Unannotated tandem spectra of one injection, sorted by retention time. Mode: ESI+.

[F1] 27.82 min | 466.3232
294.3113 : 1000, 312.3214 : 345, 448.3116 : 111, 392.2867 : 101, 466.3215 : 94, 155.0082 : 39

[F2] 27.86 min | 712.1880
685.1808 : 1000, 653.8468 : 329, 693.7522 : 219, 694.5084 : 170, 591.7068 : 164, 651.4834 : 124, 637.3920 : 122, 652.4686 : 88, 695.4628 : 87, 654.6470 : 78

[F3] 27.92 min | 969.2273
539.0395 : 1000, 538.0964 : 209, 537.0871 : 192, 540.1418 : 28

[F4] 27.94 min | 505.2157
488.3400 : 1000, 487.3979 : 959, 489.1276 : 199, 445.2519 : 192, 447.4608 : 192, 353.2832 : 181, 462.3689 : 174, 496.8828 : 166, 446.3744 : 162, 463.1997 : 152

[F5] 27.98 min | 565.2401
565.2391 : 1000, 223.0484 : 304, 271.2016 : 205, 279.1104 : 204, 215.1397 : 167, 509.1773 : 165, 453.1161 : 159, 377.0862 : 135, 335.1724 : 93, 159.0780 : 69

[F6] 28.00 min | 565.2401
509.2004 : 1000, 335.1466 : 260, 271.1463 : 164, 453.1133 : 125, 279.0405 : 85, 215.0603 : 57, 547.3756 : 51, 241.2188 : 49, 370.9313 : 43, 377.1499 : 38

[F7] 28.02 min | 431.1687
375.0785 : 1000, 160.9580 : 640, 318.9639 : 469, 224.9399 : 424, 335.1582 : 201, 311.2146 : 161, 320.8711 : 151, 178.9737 : 131, 242.9335 : 65, 413.2107 : 61

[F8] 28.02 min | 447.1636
447.1631 : 1000, 259.0095 : 197, 391.1018 : 111, 335.0396 : 74, 147.1146 : 68, 161.0341 : 52, 223.0485 : 51, 177.0284 : 42, 279.1106 : 33, 215.1398 : 22

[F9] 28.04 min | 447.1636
391.0411 : 1000, 335.0561 : 426, 279.1279 : 119, 258.9773 : 101, 271.1038 : 92, 429.2051 : 74, 223.0634 : 52, 215.0160 : 43, 241.0427 : 33, 411.3795 : 31

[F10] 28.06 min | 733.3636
183.9935 : 1000, 715.4111 : 476, 716.5029 : 194, 674.8936 : 174, 714.4454 : 173, 660.3330 : 113, 673.4696 : 108, 688.9276 : 108, 675.6183 : 103, 648.2280 : 94

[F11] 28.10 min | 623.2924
605.3954 : 1000, 563.4017 : 874, 606.4065 : 748, 221.0973 : 362, 491.4608 : 296, 260.0253 : 293, 615.0426 : 287, 579.1395 : 285, 481.3886 : 252, 551.5453 : 245

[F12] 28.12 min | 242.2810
224.1321 : 1000, 225.1956 : 613, 207.2365 : 432, 182.1310 : 242, 200.0915 : 219, 212.0938 : 151, 189.1513 : 144, 158.2076 : 133, 197.0301 : 131, 146.1589 : 117

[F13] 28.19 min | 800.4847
782.6597 : 1000, 184.1004 : 764, 593.8560 : 577, 741.5675 : 507, 715.2338 : 504, 740.5831 : 305, 791.6909 : 296, 656.3033 : 287, 592.7166 : 265, 700.8823 : 254

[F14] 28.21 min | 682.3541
637.3230 : 1000, 665.4973 : 740, 664.6502 : 312, 673.6799 : 293, 663.7546 : 216, 622.4167 : 176, 638.4007 : 126, 562.9734 : 105, 597.5684 : 103, 497.4898 : 80

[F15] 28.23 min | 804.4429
786.3450 : 1000, 619.5563 : 690, 762.9108 : 471, 743.5748 : 447, 745.6877 : 444, 741.5160 : 374, 598.4893 : 289, 722.2241 : 278, 772.5919 : 270, 658.9115 : 257

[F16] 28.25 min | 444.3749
311.2567 : 1000, 426.3141 : 131, 325.2622 : 86, 427.2890 : 59, 384.1790 : 29, 400.0375 : 28, 312.1550 : 24, 398.6938 : 22, 386.1329 : 21, 340.9764 : 20

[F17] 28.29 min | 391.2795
279.1026 : 1000, 148.9379 : 758, 113.0196 : 236, 166.9796 : 202, 261.0623 : 202, 373.1990 : 145, 331.2972 : 42, 335.2162 : 33, 259.8555 : 27, 355.2582 : 25

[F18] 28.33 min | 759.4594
524.2557 : 1000, 630.3562 : 677, 468.2453 : 340, 686.3328 : 229, 629.5424 : 208, 219.1464 : 195, 742.5662 : 188, 183.9831 : 105, 217.1672 : 102, 741.6653 : 86

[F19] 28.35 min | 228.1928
211.1164 : 1000, 193.1299 : 864, 175.0874 : 331, 210.1447 : 130, 97.0887 : 22

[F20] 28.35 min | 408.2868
136.0407 : 1000, 95.0843 : 614, 109.0997 : 598, 149.1303 : 594, 121.0995 : 514, 123.1151 : 473, 135.1149 : 389, 107.0841 : 375, 93.0687 : 226, 119.0145 : 217

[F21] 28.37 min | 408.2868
273.1796 : 1000, 135.9595 : 924, 305.1955 : 391, 391.2506 : 390, 217.0924 : 318, 163.0880 : 288, 149.0645 : 268, 177.1869 : 243, 203.0935 : 210, 390.2079 : 189

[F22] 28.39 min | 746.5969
183.9994 : 1000, 605.5998 : 151, 729.5238 : 124, 547.3473 : 101, 728.8384 : 79, 684.7195 : 50, 703.4696 : 42, 561.5626 : 42, 687.4802 : 36, 728.0046 : 36

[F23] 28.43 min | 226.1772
208.1001 : 1000, 209.0975 : 552, 191.0816 : 318, 173.1266 : 282, 149.0834 : 26

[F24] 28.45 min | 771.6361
753.6694 : 1000, 754.5665 : 452, 184.0507 : 447, 712.5756 : 320, 686.5192 : 273, 651.8270 : 148, 574.3619 : 146, 711.5923 : 128, 591.1810 : 128, 497.2468 : 124

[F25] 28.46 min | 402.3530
174.1463 : 1000, 402.3520 : 791, 269.2437 : 521, 156.1360 : 130, 312.2935 : 125, 283.2590 : 51, 384.3425 : 39, 313.2965 : 37, 311.2899 : 34, 98.0952 : 24

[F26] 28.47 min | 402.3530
269.2111 : 1000, 174.0821 : 762, 384.3513 : 170, 283.2829 : 95, 313.3431 : 80, 312.3221 : 79, 156.1221 : 68, 385.1990 : 36, 311.2822 : 26

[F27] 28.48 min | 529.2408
113.0946 : 1000, 122.0695 : 237, 95.0843 : 163, 436.4449 : 100, 417.1521 : 85, 279.1101 : 81, 215.1393 : 66, 361.0907 : 65, 335.1736 : 50, 408.2858 : 50

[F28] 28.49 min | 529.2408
417.2520 : 1000, 113.0346 : 772, 511.4279 : 207, 408.3413 : 180, 469.2722 : 165, 471.3953 : 124, 512.4897 : 122, 521.4031 : 102, 445.1049 : 100, 510.7281 : 94

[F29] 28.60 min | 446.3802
428.2198 : 1000, 429.1358 : 960, 430.1651 : 705, 391.1754 : 613, 387.3305 : 316, 411.3202 : 285, 386.1096 : 282, 437.7507 : 244, 343.2146 : 228, 335.0693 : 178

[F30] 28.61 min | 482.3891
104.1056 : 1000, 184.0706 : 290, 341.3009 : 122, 124.9982 : 79, 133.0843 : 66, 168.0039 : 37, 329.1680 : 29, 95.0840 : 27, 163.1108 : 24

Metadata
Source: Homo sapiens
Mass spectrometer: LTQ Orbitrap Velos
Preparation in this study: MPLEx chloroform/methanol extraction of cell monolayers; lipid (organic) phase analysed by LC-MS/MS on an LTQ Orbitrap Velos, positive mode, C18 (HSST3) column.
Method: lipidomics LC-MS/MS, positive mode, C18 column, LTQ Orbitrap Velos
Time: 12 h
Treatment: mock infection
Strain: Calu-3
Material: cultured lung cells, lipid extract
Extract: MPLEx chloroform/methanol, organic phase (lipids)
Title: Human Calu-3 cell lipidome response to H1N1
